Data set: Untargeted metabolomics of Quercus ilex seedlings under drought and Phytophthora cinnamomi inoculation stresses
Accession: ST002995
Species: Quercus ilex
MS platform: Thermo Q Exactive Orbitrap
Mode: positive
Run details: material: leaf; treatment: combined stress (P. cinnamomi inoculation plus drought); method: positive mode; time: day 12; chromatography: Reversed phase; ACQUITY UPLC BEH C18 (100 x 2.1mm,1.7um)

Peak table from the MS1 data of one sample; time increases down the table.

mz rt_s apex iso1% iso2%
219.1012 356 5.4e6 14 -
561.2510 356 3.8e6 24 -
417.2113 356 2.2e6 19 -
401.1586 356 1.8e6 - -
565.1704 356 1.3e6 - -
275.0910 357 7.5e6 - -
485.1986 357 2.9e6 21 -
429.1515 357 2.3e6 - -
207.1012 357 1.7e6 - -
407.1693 357 1.7e6 - -
459.1257 357 1.5e6 - -
449.0708 357 1.4e6 - -
419.3115 357 1.1e6 - -
383.1673 357 1.1e6 - -
355.1722 358 7.8e6 17 -
149.0959 358 6.4e6 11 -
299.1485 358 6.0e6 15 -
413.1200 358 5.7e6 - -
401.2867 358 4.3e6 22 -
391.1381 358 4.3e6 - -
408.1641 358 3.9e6 - -
547.2143 358 3.4e6 30 -
165.0755 358 2.9e6 - -
379.3049 358 1.8e6 - -
503.2092 358 1.5e6 - -
316.1752 358 1.1e6 - -
415.1721 358 9.3e5 - -
193.0857 359 4.0e6 15 -
95.0853 359 3.4e6 - -
451.1567 359 3.2e6 23 -
593.2194 359 2.9e6 - -
531.2404 359 1.5e6 - -
333.1903 359 1.2e6 - -
405.1286 359 1.1e6 - -
107.0853 360 9.0e6 8 -
416.2635 360 5.9e6 25 -
149.1322 360 5.6e6 - -
135.0802 360 5.0e6 9 -
595.2136 360 4.2e6 31 -
345.1327 360 4.1e6 - -
347.1484 360 3.9e6 22 -
327.1585 360 3.8e6 22 -
375.1432 360 3.5e6 - -
193.1195 360 3.0e6 - -
507.1127 360 2.4e6 - -
173.1322 360 2.2e6 - -
177.1635 360 1.9e6 - -
455.1578 360 1.8e6 - -
247.1300 360 1.8e6 - -
93.0697 360 1.7e6 - -
397.2192 360 1.6e6 - -
195.1741 360 1.3e6 - -
105.0697 360 1.3e6 - -
269.1720 360 1.0e6 - -
657.2508 360 9.6e5 - -
251.1613 360 7.1e6 14 -
763.3866 360 4.3e6 - -
163.0602 360 3.7e6 - -
345.1691 360 3.3e6 21 -
237.0753 360 3.1e6 - -
403.1568 360 2.7e6 - -
163.1478 360 2.2e6 - -
337.2091 360 2.0e6 - -
147.1166 360 2.0e6 - -
385.1625 360 1.7e6 - -
461.1773 360 1.5e6 - -
205.1432 360 1.5e6 - -
561.1938 360 1.3e6 - -
315.2274 360 1.3e6 - -
335.1331 360 1.3e6 - -
439.1933 360 1.2e6 - -
303.0494 360 1.2e6 - -
189.0370 360 1.1e6 - -
259.0574 360 1.0e6 - -
227.1638 361 9.2e6 14 -
477.2113 361 8.8e6 26 -
249.1457 361 6.6e6 13 -
193.0493 361 4.8e6 - -
627.2403 361 4.7e6 35 -
476.2119 361 3.7e6 - -
227.1267 361 3.0e6 - -
459.2009 361 2.8e6 - -
459.1832 361 2.6e6 - -
221.1169 361 1.9e6 - -
343.1535 361 1.9e6 - -
195.0865 361 1.8e6 - -
181.0707 361 1.7e6 - -
181.0856 361 1.6e6 - -
441.1901 361 1.6e6 - -
168.1016 361 1.6e6 - -
249.1099 361 1.1e6 - -
475.1778 361 1.1e6 - -
177.0907 361 1.1e6 - -
501.1936 361 9.8e5 - -
171.1489 362 5.2e6 - -
511.1779 362 4.4e6 - -
471.0890 362 4.3e6 27 -
287.0546 362 3.6e6 - -
340.2590 362 3.3e6 - -
413.1779 362 1.9e6 - -
149.0231 362 1.7e6 - -
416.7972 363 9.1e6 52 -
211.0962 363 6.4e6 12 -
131.0490 363 6.4e6 - -
558.2538 363 6.0e6 - -
517.2247 363 5.8e6 25 -
377.1589 363 4.8e6 23 -
325.1277 363 4.6e6 - -
167.0700 363 3.1e6 - -
615.1335 363 2.7e6 33 -
810.6051 363 2.5e6 51 -
523.2165 363 2.4e6 - -
607.2351 363 2.1e6 - -
505.2059 363 1.4e6 - -
495.2427 363 1.2e6 - -
103.0540 363 1.0e6 - -
512.2692 363 9.9e5 - -
399.2711 364 3.4e6 23 -
359.1483 364 1.6e6 22 -
359.2786 364 1.6e6 - -
547.2355 364 1.1e6 27 -
525.2302 364 1.0e6 - -
545.2563 364 9.8e5 - -
251.1613 364 5.0e6 - -
585.1229 364 3.1e6 31 -
343.1724 364 1.7e6 - -
527.1362 364 1.2e6 - -
607.1049 364 1.2e6 - -
279.1587 364 1.1e6 - -
411.1983 365 6.0e6 22 -
225.1482 365 5.5e6 13 -
539.2690 365 4.1e6 26 -
427.1932 365 4.0e6 18 -
531.2402 365 3.0e6 28 -
556.2957 365 2.5e6 27 -
543.2404 365 1.9e6 - -
289.1120 365 1.3e6 - -
229.1794 365 1.3e6 - -
406.2428 365 1.2e6 - -
461.1436 365 9.5e5 - -
361.1640 366 8.9e6 21 -
501.0995 366 6.6e6 25 -
134.9963 366 4.8e6 - -
509.1282 366 4.6e6 - -
317.0650 366 3.5e6 - -
413.1566 366 3.4e6 - -
531.1101 366 1.8e6 - -
347.0754 366 1.5e6 - -
611.2471 366 1.2e6 - -
221.1533 366 1.1e6 - -
383.1459 367 4.9e6 - -
441.2088 367 2.4e6 - -
419.0966 367 2.1e6 - -
417.2817 367 1.9e6 22 -
501.2299 367 1.8e6 - -
487.1935 367 1.7e6 - -
249.1117 368 3.4e6 - -
579.2202 368 2.5e6 34 -
609.2304 368 1.7e6 - -
419.1881 368 1.5e6 - -
509.2161 368 1.1e6 - -
191.1038 369 6.8e6 9 -
401.2867 369 5.7e6 24 -
95.0853 369 3.6e6 - -
137.1323 369 3.6e6 - -
170.1536 369 2.5e6 - -
461.1985 369 2.4e6 20 -
379.3047 369 1.5e6 - -
469.1850 369 1.4e6 - -
553.1881 369 1.3e6 - -
529.3890 369 1.2e6 - -
577.2250 369 9.2e5 - -
371.2058 369 8.4e6 - -
581.2349 369 7.7e6 35 8
93.0697 369 2.6e6 - -
575.2667 369 2.4e6 - -
371.1481 369 1.7e6 - -
255.0899 369 1.6e6 - -
188.1642 369 1.5e6 - -
576.2786 369 1.0e6 - -
789.1860 369 9.6e5 - -
413.2138 370 3.3e6 - -
471.2192 370 1.8e6 - -
237.1481 370 1.2e6 - -
511.1776 370 1.2e6 - -
373.1826 370 1.2e6 - -
265.1048 370 1.1e6 - -
559.1776 370 1.1e6 - -
229.1194 370 1.0e6 - -
181.0491 370 9.9e5 - -
283.0807 370 9.3e5 - -
269.0692 371 9.3e6 12 -
595.2350 371 4.3e6 31 -
526.2638 371 2.3e6 - -
561.3236 371 2.1e6 - -
229.0806 371 1.7e6 - -
429.2092 371 1.1e6 - -
539.3416 371 1.1e6 - -
595.2135 371 1.0e6 - -
221.1532 372 6.0e6 - -
125.0595 372 5.7e6 - -
531.2195 372 4.3e6 26 -
525.1569 372 4.2e6 23 -
261.1457 372 4.2e6 - -
657.2506 372 3.9e6 33 -
105.0697 372 3.7e6 - -
345.1538 372 3.0e6 17 -
185.1170 372 2.9e6 - -
202.1434 372 2.7e6 - -
777.3079 372 2.3e6 45 -
327.1433 372 2.0e6 - -
593.2194 372 1.9e6 - -
81.0697 372 1.8e6 - -
367.1606 372 1.7e6 - -
495.1829 372 1.7e6 - -
230.1746 372 1.6e6 - -
555.2767 372 1.6e6 - -
399.1619 372 1.6e6 - -
535.1777 372 1.6e6 - -
407.1720 372 1.4e6 - -
505.2245 372 1.1e6 - -
209.0805 373 6.4e6 10 -
339.1409 373 2.3e6 - -
545.2560 373 2.0e6 30 -
829.2874 373 1.2e6 44 -
447.1829 373 8.4e6 20 -
265.1406 373 6.3e6 - -
225.1481 373 6.1e6 12 -
181.0856 373 4.1e6 - -
216.1227 373 3.3e6 - -
213.1118 373 2.8e6 - -
227.1274 373 2.6e6 - -
195.1015 373 2.5e6 - -
561.2296 373 2.4e6 - -
135.0802 373 2.0e6 - -
172.9782 373 1.8e6 - -
260.1852 373 1.8e6 - -
183.1376 373 1.7e6 - -
473.1986 373 1.7e6 20 -
560.2695 373 1.6e6 - -
489.2302 373 1.4e6 37 -
579.2027 373 1.3e6 - -
199.0962 373 1.2e6 - -
177.1635 373 1.0e6 - -
563.3395 373 9.4e5 - -
350.2168 374 3.3e6 - -
397.2194 374 9.5e5 - -
463.3246 375 7.6e6 - -
441.3428 375 4.0e6 - -
211.0935 375 3.4e6 - -
131.0489 375 3.3e6 - -
699.2824 375 2.3e6 36 -
325.1277 375 2.0e6 - -
217.1431 375 1.3e6 - -
558.2538 375 1.1e6 - -
523.2164 375 9.1e5 - -
473.3390 376 9.2e6 61 -
396.8008 376 7.1e6 48 -
461.1984 376 4.7e6 - -
227.1638 376 2.5e6 - -
407.7917 376 2.2e6 46 -
461.1625 376 2.2e6 - -
247.1300 376 2.0e6 - -
165.0907 376 1.9e6 - -
377.1588 376 1.9e6 - -
505.2043 376 1.4e6 - -
241.1430 376 1.1e6 - -
431.1903 376 1.1e6 - -
799.2770 376 9.9e5 47 -
165.1271 377 8.8e6 - -
333.1903 377 7.2e6 16 -
465.2323 377 7.1e6 21 -
399.2711 377 6.3e6 - -
109.1010 377 6.2e6 9 -
171.1376 377 5.0e6 - -
193.1584 377 4.4e6 - -
404.2273 377 3.8e6 - -
252.0932 377 2.5e6 - -
315.1798 377 2.3e6 - -
477.2111 377 2.3e6 25 -
482.2587 377 2.1e6 - -
189.1270 377 2.1e6 - -
453.1724 377 2.0e6 - -
285.1692 377 1.9e6 - -
329.1590 377 1.9e6 17 -
295.1018 377 1.8e6 - -
507.2215 377 1.8e6 26 -
449.1068 377 1.4e6 - -
575.2665 377 1.4e6 - -
175.1478 377 1.4e6 - -
378.2480 377 1.3e6 - -
518.1438 377 1.2e6 - -
179.1427 377 1.1e6 - -
291.0984 377 1.1e6 - -
529.2246 377 1.1e6 - -
459.2007 377 1.0e6 - -
549.1843 377 9.8e5 - -
356.2536 377 3.4e6 - -
769.2665 377 2.0e6 46 -
323.1463 377 1.7e6 - -
223.1326 377 1.7e6 - -
323.2577 377 1.4e6 - -
205.1221 377 1.1e6 - -
387.1431 378 1.2e6 - -
216.1955 378 1.0e6 - -
696.5371 379 8.5e6 44 10
181.1219 379 8.0e6 - -
75.5002 379 7.7e6 - -
123.1166 379 6.7e6 - -
75.4990 379 6.4e6 - -
77.9414 379 5.1e6 - -
255.0899 379 4.8e6 13 -
724.5685 379 4.0e6 40 -
93.0697 379 3.8e6 - -
85.0636 379 2.7e6 - -
114.0912 379 2.6e6 - -
717.4661 379 2.2e6 31 -
109.0646 379 2.1e6 - -
78.0541 379 1.8e6 - -
78.0528 379 1.7e6 - -
763.4627 379 1.2e6 - -
152.1431 379 1.1e6 - -
287.1162 379 1.1e6 - -
85.1889 379 9.9e5 - -
366.7143 380 5.8e6 56 -
368.2186 380 5.3e6 33 -
265.1066 380 4.1e6 - -
382.7279 380 3.7e6 58 -
698.4845 380 2.7e6 77 -
170.1536 380 2.5e6 - -
75.6104 380 1.8e6 - -
369.2156 380 1.8e6 48 -
167.1427 380 1.6e6 - -
371.2154 380 1.3e6 - -
372.2130 380 9.4e5 42 -
419.1695 381 5.6e6 27 -
253.1430 381 5.2e6 - -
441.1512 381 4.6e6 18 -
271.1536 381 3.4e6 - -
306.1907 381 2.6e6 - -
235.1325 381 1.8e6 - -
357.1873 381 1.5e6 - -
211.1298 381 1.5e6 - -
205.0857 381 1.4e6 - -
239.1638 381 1.4e6 - -
491.1176 381 4.7e6 28 -
97.0646 381 1.1e6 - -
669.2720 382 3.8e6 27 -
407.1904 382 2.2e6 - -
433.2062 382 1.8e6 21 -
513.0996 382 1.7e6 - -
287.0546 382 1.6e6 - -
442.2274 382 1.5e6 - -
657.2507 382 9.7e5 - -
565.2247 383 4.9e6 27 -
371.1481 383 3.3e6 25 -
209.1171 383 2.0e6 - -
339.2512 383 1.7e6 35 -
415.1952 383 1.7e6 20 -
411.1408 383 1.6e6 - -
202.1435 383 1.5e6 - -
409.1848 383 1.4e6 - -
397.1848 383 1.1e6 - -
363.1772 383 1.0e6 - -
595.2351 384 3.2e6 28 -
471.2193 384 3.2e6 22 -
247.1300 384 2.7e6 - -
511.1782 384 2.6e6 - -
385.1827 384 2.2e6 - -
731.5031 384 1.9e6 - -
407.1694 384 1.9e6 - -
431.1672 384 1.4e6 - -
413.2140 384 1.4e6 - -
331.1533 384 1.1e6 - -
390.1623 384 1.0e6 - -
211.1689 385 9.2e6 14 -
251.1614 385 7.6e6 13 -
509.1624 385 3.4e6 22 -
267.1562 385 2.9e6 - -
429.1513 385 2.2e6 - -
145.0857 385 1.6e6 - -
341.1378 385 1.6e6 - -
335.1331 385 1.6e6 - -
274.2372 385 1.5e6 - -
515.2454 385 1.5e6 27 -
625.2459 385 1.3e6 - -
504.2069 385 1.2e6 - -
639.2399 385 3.9e6 - -
521.1985 385 2.4e6 27 -
211.1299 385 1.8e6 - -
523.1778 385 1.6e6 27 -
511.1414 385 1.2e6 - -
247.0937 386 7.1e6 - -
415.1721 386 3.9e6 - -
509.2583 386 3.1e6 27 -
137.1323 386 2.6e6 - -
597.2131 386 2.4e6 - -
526.2849 386 1.4e6 - -
274.1062 386 1.1e6 - -
85.0646 386 9.4e5 - -
